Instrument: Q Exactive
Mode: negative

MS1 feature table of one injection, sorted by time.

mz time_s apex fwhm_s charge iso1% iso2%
213.085 844 4.2e4 29 - - -
178.060 846 1.0e5 26 - - -
131.083 848 5.9e5 21 - - -
145.015 848 4.4e5 6 - - -
555.992 848 1.3e5 23 - - -
347.217 849 5.4e4 14 - - -
380.048 849 4.9e4 39 - - -
577.958 849 4.3e4 25 - - -
156.078 849 6.6e4 24 - - -
139.026 849 5.3e4 29 - - -
174.102 849 4.6e4 23 - - -
369.199 850 1.6e5 16 1 13 -
105.020 851 2.0e5 23 - - -
138.094 851 1.5e5 21 - - -
182.110 851 5.2e4 21 - - -
145.015 852 4.3e5 25 - - -
195.087 852 3.4e5 24 - - -
205.095 852 1.3e5 25 - - -
293.177 852 1.0e5 356 - - -
379.207 852 1.0e5 17 1 9 -
127.999 852 7.8e4 51 - - -
188.021 852 6.6e4 31 - - -
259.010 854 1.1e5 18 - - -
235.079 854 1.0e5 26 - - -
226.997 854 6.1e4 99 - - -
169.099 854 4.1e4 307 - - -
237.125 857 9.0e4 352 - - -
301.051 857 4.4e4 26 - - -
347.027 870 5.2e5 18 1 14 3
110.025 871 2.7e5 8 - - -
369.009 872 4.7e4 23 - - -
145.015 886 3.2e5 14 - - -
110.025 886 2.9e5 17 - - -
272.884 886 2.1e5 25 - - -
105.020 886 2.0e5 28 - - -
559.948 887 8.3e4 42 - - -
117.020 888 5.5e5 8 - - -
195.906 888 1.2e5 40 - - -
74.994 888 4.3e4 11 - - -
537.979 890 1.7e5 40 1 13 -
116.929 891 5.2e5 34 - - -
279.471 891 7.4e4 40 - - -
117.929 897 6.5e4 33 - - -
254.982 901 5.5e5 16 - - -
110.025 902 2.9e5 9 - - -
105.020 902 2.2e5 11 - - -
145.015 905 2.9e5 8 - - -
194.941 909 4.3e4 182 - - -
145.015 911 3.3e5 9 - - -
258.922 911 1.0e5 205 - - -
87.009 913 2.8e5 14 - - -
110.025 914 2.7e5 12 - - -
254.016 914 9.9e4 18 - - -
298.915 916 5.7e4 189 - - -
154.948 919 2.3e5 208 - - -
116.929 927 2.6e5 6 - - -
145.015 931 2.9e5 23 - - -
116.929 931 2.4e5 11 - - -
174.955 933 5.8e4 190 - - -
110.025 936 2.6e5 11 - - -
238.893 936 5.9e4 19 - - -
105.020 940 1.8e5 40 - - -
110.025 942 2.7e5 11 - - -
145.015 942 2.4e5 8 - - -
116.929 942 2.0e5 11 - - -
232.925 942 1.3e5 168 - - -
110.025 954 2.7e5 8 - - -
145.015 954 2.6e5 23 - - -
134.048 954 4.3e4 37 - - -
406.904 956 8.7e4 191 - - -
74.994 956 4.5e4 40 - - -
166.055 958 2.0e5 405 - - -
110.025 964 2.6e5 8 - - -
116.929 964 2.4e5 16 - - -
173.958 964 8.1e4 209 - - -
75.009 965 2.2e5 168 - - -
156.944 965 6.3e4 234 - - -
135.945 968 9.1e4 418 - - -
110.025 972 2.7e5 14 - - -
320.897 973 4.2e4 215 - - -
128.036 978 3.4e5 11 - - -
145.015 979 2.3e5 8 - - -
110.025 981 2.6e5 11 - - -
87.009 984 2.6e5 53 - - -
76.970 987 1.7e5 19 - - -
145.015 1003 2.1e5 8 - - -
117.020 1015 5.3e5 14 - - -
105.020 1015 1.8e5 22 - - -
110.025 1021 2.6e5 16 - - -
314.887 1023 6.9e4 153 1 17 -
154.960 1023 4.5e4 123 - - -
222.916 1023 4.3e4 95 - - -
250.948 1024 1.1e5 150 - - -
328.926 1027 1.3e5 188 1 18 -
76.970 1035 1.6e5 37 - - -
140.966 1035 7.9e4 225 - - -
145.015 1037 1.8e5 8 - - -
74.994 1040 4.5e4 75 - - -
128.036 1041 3.4e5 57 - - -
87.009 1041 2.1e5 60 - - -
105.020 1041 1.9e5 69 - - -
145.015 1041 1.9e5 9 - - -
350.862 1043 5.6e4 59 1 23 -
272.884 1049 3.4e5 84 - - -
195.906 1049 2.6e5 67 - - -
273.884 1049 7.9e4 38 - - -
196.904 1049 7.0e4 65 - - -
238.871 1051 4.2e4 104 - - -
128.036 1052 3.3e5 22 - - -
74.994 1052 4.5e4 25 - - -
110.025 1054 2.8e5 5 - - -
76.970 1063 1.5e5 12 - - -
145.015 1065 1.5e5 17 - - -
240.871 1065 6.2e4 109 - - -
110.025 1068 2.5e5 19 - - -
354.880 1068 4.7e4 85 - - -
128.036 1069 3.1e5 8 - - -
192.912 1069 7.4e4 85 - - -
94.993 1073 1.7e5 139 - - -
254.920 1073 7.4e4 98 - - -
99.009 1074 4.3e5 19 - - -
172.971 1076 7.3e4 140 - - -
204.914 1076 6.9e4 210 - - -
180.959 1077 1.0e5 213 - - -
128.036 1079 3.2e5 32 - - -
110.025 1079 2.4e5 6 - - -
290.946 1079 9.3e4 21 - - -
246.930 1082 9.5e4 71 1 14 -
244.906 1082 6.9e4 47 - - -
312.903 1082 6.7e4 16 1 11 -
310.879 1082 6.4e4 23 - - -
416.843 1083 4.9e4 11 - - -
117.929 1085 1.9e5 64 1 9 -
418.867 1085 5.6e4 7 - - -
356.886 1085 5.6e4 8 2 25 -
303.903 1085 5.5e4 6 - - -
350.871 1085 5.1e4 10 - - -
336.890 1085 4.9e4 6 - - -
389.872 1085 4.5e4 6 - - -
515.832 1087 5.5e4 6 - - -
409.868 1087 4.8e4 7 2 32 -
375.871 1087 4.7e4 6 - - -
462.850 1087 4.5e4 6 - - -
114.934 1088 8.1e4 64 - - -
118.927 1088 5.3e4 60 - - -
746.754 1088 5.2e4 12 - - -
99.009 1090 4.9e5 73 - - -
110.025 1090 3.0e5 21 - - -
145.015 1090 1.8e5 30 - - -
96.978 1091 8.0e4 72 - - -
895.709 1091 6.4e4 8 - - -
873.720 1091 4.6e4 8 - - -
803.075 1093 8.3e4 8 - - -
109.041 1093 5.8e4 15 - - -
122.963 1093 5.7e4 6 - - -
768.087 1093 4.3e4 8 - - -
129.031 1094 1.9e5 324 - - -
100.959 1094 5.5e4 9 - - -
944.029 1096 1.4e5 9 - - -
123.902 1096 9.2e4 17 - - -
86.025 1096 8.0e4 269 - - -
91.639 1096 7.7e4 7 - - -
931.030 1096 6.8e4 9 - - -
200.958 1096 6.5e4 12 - - -
896.043 1096 5.7e4 9 - - -
232.925 1097 6.7e4 7 - - -
188.930 1097 2.3e5 7 - - -
188.949 1097 1.5e5 4 - - -
80.965 1097 1.4e5 427 - - -
228.948 1097 1.2e5 4 - - -
185.112 1097 1.1e5 412 - - -
115.077 1097 1.1e5 4 - - -
372.894 1097 9.3e4 13 - - -
417.862 1097 8.1e4 8 - - -
931.197 1097 6.9e4 9 - - -
233.155 1097 6.7e4 7 - - -
114.936 1097 6.0e4 68 - - -
400.904 1097 5.9e4 4 - - -
70.313 1097 5.1e4 6 - - -
412.887 1097 4.6e4 6 - - -
87.020 1097 4.3e4 394 - - -
91.638 1099 1.6e5 26 - - -
140.934 1099 1.1e5 15 - - -
336.891 1099 9.1e4 3 - - -
182.989 1099 8.3e4 7 - - -
732.764 1099 7.7e4 7 - - -
120.972 1099 6.8e4 6 - - -
162.905 1100 2.2e5 15 - - -
790.078 1100 1.4e5 9 - - -
335.061 1100 1.0e5 10 - - -
182.924 1100 9.9e4 10 - - -
139.002 1100 8.2e4 6 - - -
139.000 1100 7.7e4 10 - - -
294.766 1100 7.2e4 6 - - -
85.752 1100 7.1e4 10 - - -
360.895 1100 6.9e4 4 - - -
400.649 1100 6.8e4 4 - - -
82.087 1100 6.4e4 7 - - -
655.793 1100 5.7e4 6 - - -
167.015 1100 5.5e4 7 - - -
347.718 1100 4.9e4 6 - - -
350.871 1100 4.6e4 7 - - -
506.872 1101 5.0e4 7 - - -
641.778 1101 4.3e4 6 - - -
162.967 1101 2.7e5 6 - - -
229.023 1101 1.8e5 7 - - -
767.755 1101 1.6e5 6 - - -
122.931 1101 1.3e5 10 - - -
812.750 1101 6.4e4 7 - - -
286.891 1103 3.0e5 22 - - -
79.865 1103 2.1e5 9 - - -
102.990 1103 1.5e5 45 - - -
355.903 1103 1.2e5 4 - - -
70.313 1103 1.0e5 6 - - -
354.860 1103 8.2e4 22 - - -
100.959 1103 7.5e4 13 - - -
654.302 1103 5.3e4 12 - - -
256.927 1104 4.1e5 29 - - -
228.840 1104 2.0e5 13 - - -
294.769 1104 1.3e5 13 - - -
400.656 1104 1.2e5 9 - - -
383.890 1104 4.7e4 9 - - -
409.868 1104 4.7e4 12 - - -
122.932 1104 1.8e5 7 - - -
458.828 1104 1.3e5 17 - - -
116.963 1104 1.0e5 18 - - -
646.791 1104 9.9e4 16 - - -
82.087 1104 9.1e4 9 - - -
354.894 1104 4.7e4 6 - - -
588.837 1106 2.7e5 16 - - -
190.956 1106 4.7e5 32 - - -
294.891 1106 3.8e5 22 - - -
294.922 1106 3.6e5 31 - - -
124.972 1106 3.2e5 39 - - -
465.857 1106 3.0e5 24 - - -
99.007 1106 2.9e5 29 - - -
227.949 1106 2.8e5 28 - - -
270.929 1106 2.7e5 24 - - -
392.856 1106 2.7e5 12 - - -
315.403 1106 2.5e5 4 - - -
122.972 1106 2.4e5 15 - - -
228.917 1106 2.3e5 12 - - -
673.800 1106 2.1e5 19 - - -
706.785 1106 2.1e5 10 - - -
150.963 1106 2.0e5 37 - - -
103.413 1106 2.0e5 6 - - -
726.781 1106 2.0e5 17 - - -
505.849 1106 1.9e5 24 - - -
590.817 1106 1.8e5 16 - - -
567.833 1106 1.7e5 16 - - -
363.887 1106 1.6e5 13 - - -
294.882 1106 1.6e5 25 - - -
76.200 1106 1.5e5 10 - - -
311.939 1106 1.3e5 9 - - -
697.109 1106 1.3e5 13 3 78 -
803.409 1106 1.3e5 13 - - -
350.931 1106 1.1e5 15 - - -
87.974 1106 9.2e4 10 - - -
564.794 1106 8.5e4 10 - - -
97.526 1106 8.0e4 6 - - -
643.800 1106 7.6e4 4 - - -
251.949 1106 7.0e4 6 - - -
418.905 1106 5.6e4 7 - - -
257.922 1107 1.8e5 19 - - -
527.831 1107 9.1e4 13 - - -
441.108 1107 6.8e4 7 - - -
187.956 1107 6.1e5 35 - - -
739.263 1107 6.1e5 20 - - -
228.921 1107 5.6e5 29 - - -
792.247 1107 5.5e5 16 2 58 -
825.232 1107 4.7e5 19 - - -
229.025 1107 3.3e5 7 - - -
185.977 1107 3.1e5 34 - - -
789.744 1107 3.0e5 17 - - -
402.885 1107 2.9e5 10 - - -
246.898 1107 2.7e5 32 - - -
813.741 1107 2.7e5 9 - - -
719.100 1107 2.6e5 12 - - -
468.856 1107 2.6e5 17 - - -
984.181 1107 2.4e5 12 - - -
378.887 1107 2.3e5 7 - - -
707.775 1107 2.2e5 7 - - -
100.002 1107 2.1e5 23 - - -
189.009 1107 1.9e5 16 - - -
335.399 1107 1.9e5 19 - - -
123.003 1107 1.9e5 9 - - -
295.040 1107 1.7e5 10 - - -
449.862 1107 1.7e5 11 - - -
297.915 1107 1.7e5 22 - - -
244.964 1107 1.6e5 19 - - -
838.732 1107 1.6e5 19 - - -
401.084 1107 1.5e5 14 - - -
85.752 1107 1.3e5 6 - - -
687.284 1107 1.3e5 7 - - -
349.391 1107 1.1e5 13 - - -
386.882 1107 1.0e5 9 - - -
73.728 1107 1.0e5 28 - - -
271.946 1107 9.5e4 20 - - -
101.013 1107 7.4e4 16 - - -
230.928 1107 6.2e4 6 - - -
560.318 1108 5.8e5 19 - - -
294.887 1108 4.1e5 28 - - -
362.892 1108 3.2e5 28 - - -
580.314 1108 3.2e5 19 2 70 -
294.918 1108 1.9e5 29 - - -
388.888 1108 1.8e5 14 - - -
661.452 1108 1.2e5 12 - - -
601.807 1108 1.1e5 19 - - -
772.251 1109 5.5e5 20 2 70 -
845.232 1109 4.6e5 15 2 62 -
522.864 1109 4.5e5 22 - - -
754.424 1109 3.4e5 19 - - -
898.212 1109 3.1e5 15 - - -
878.217 1109 3.0e5 15 - - -
825.065 1109 2.9e5 10 - - -
454.353 1109 2.6e5 6 2 63 -
683.780 1109 2.2e5 12 3 79 -
860.388 1109 1.8e5 31 - - -
790.078 1109 1.7e5 12 - - -
375.924 1109 1.6e5 10 - - -
865.731 1109 1.6e5 15 - - -
527.331 1109 1.4e5 15 - - -
600.818 1109 1.2e5 15 - - -
628.832 1109 9.9e4 20 - - -
100.219 1109 9.8e4 29 - - -
481.888 1109 8.8e4 16 - - -
394.853 1109 8.7e4 6 - - -
105.936 1109 8.0e4 12 - - -
555.828 1109 8.0e4 7 - - -
400.648 1109 7.3e4 3 - - -
173.010 1109 6.8e4 6 - - -
699.777 1109 6.6e4 6 - - -
350.871 1109 5.4e4 7 - - -
696.776 1110 3.7e5 15 - - -
440.893 1110 9.9e4 29 - - -
633.298 1110 6.0e5 20 - - -
442.866 1110 5.6e5 25 - - -
399.885 1110 5.3e5 24 - - -
295.406 1110 5.1e5 22 - - -
931.699 1110 4.9e5 23 1 52 -
91.640 1110 4.4e5 23 - - -
739.763 1110 4.4e5 19 - - -
180.927 1110 3.8e5 29 - - -
400.897 1110 3.7e5 27 - - -
296.920 1110 3.6e5 28 - - -
408.885 1110 3.3e5 20 - - -
343.898 1110 3.1e5 24 - - -
334.918 1110 2.7e5 31 - - -
352.863 1110 2.5e5 29 - - -
931.196 1110 2.0e5 19 - - -
768.088 1110 1.9e5 13 - - -
648.121 1110 1.7e5 23 - - -
873.719 1110 1.6e5 10 - - -
403.879 1110 1.6e5 13 - - -
334.736 1110 1.5e5 16 - - -
85.752 1110 1.3e5 6 - - -
284.959 1110 1.2e5 8 - - -
612.853 1110 1.0e5 22 - - -
420.866 1110 9.1e4 12 - - -
469.851 1110 8.4e4 7 - - -
571.823 1110 7.3e4 20 - - -
383.890 1110 6.1e4 10 - - -
400.847 1111 3.8e5 19 - - -
694.805 1111 7.9e4 18 - - -
440.837 1111 7.7e4 25 - - -
506.872 1111 7.6e4 12 - - -
354.894 1111 6.5e4 3 - - -
456.896 1111 6.2e4 17 - - -
269.928 1112 3.1e5 25 - - -
162.906 1112 3.0e5 22 - - -
165.974 1112 2.7e5 23 - - -
692.787 1112 2.0e5 24 - - -
895.708 1112 1.8e5 10 - - -
156.955 1112 1.7e5 19 - - -
655.293 1112 1.3e5 15 - - -
139.001 1112 1.2e5 7 - - -
87.974 1112 9.8e4 6 - - -
271.939 1112 7.8e4 22 - - -
586.819 1112 7.3e4 13 - - -
440.617 1112 7.2e4 16 - - -
438.867 1112 6.1e4 4 - - -
309.952 1113 4.0e5 26 - - -
966.019 1113 3.2e5 12 - - -
560.819 1113 2.9e5 24 - - -
838.399 1113 2.5e5 6 - - -
191.951 1113 2.0e5 16 - - -
134.973 1113 1.8e5 31 - - -
122.932 1113 1.8e5 13 - - -
909.715 1113 1.7e5 12 1 75 -
400.658 1113 1.6e5 15 - - -
779.765 1113 1.6e5 12 - - -
163.994 1113 1.4e5 25 - - -
98.025 1113 1.3e5 12 - - -
80.965 1113 1.2e5 6 - - -
268.910 1113 1.0e5 9 - - -
506.794 1113 1.0e5 10 - - -
288.888 1113 8.5e4 23 - - -
283.265 1113 5.2e4 4 - - -
294.771 1114 1.6e5 13 - - -
614.305 1114 7.2e4 15 - - -
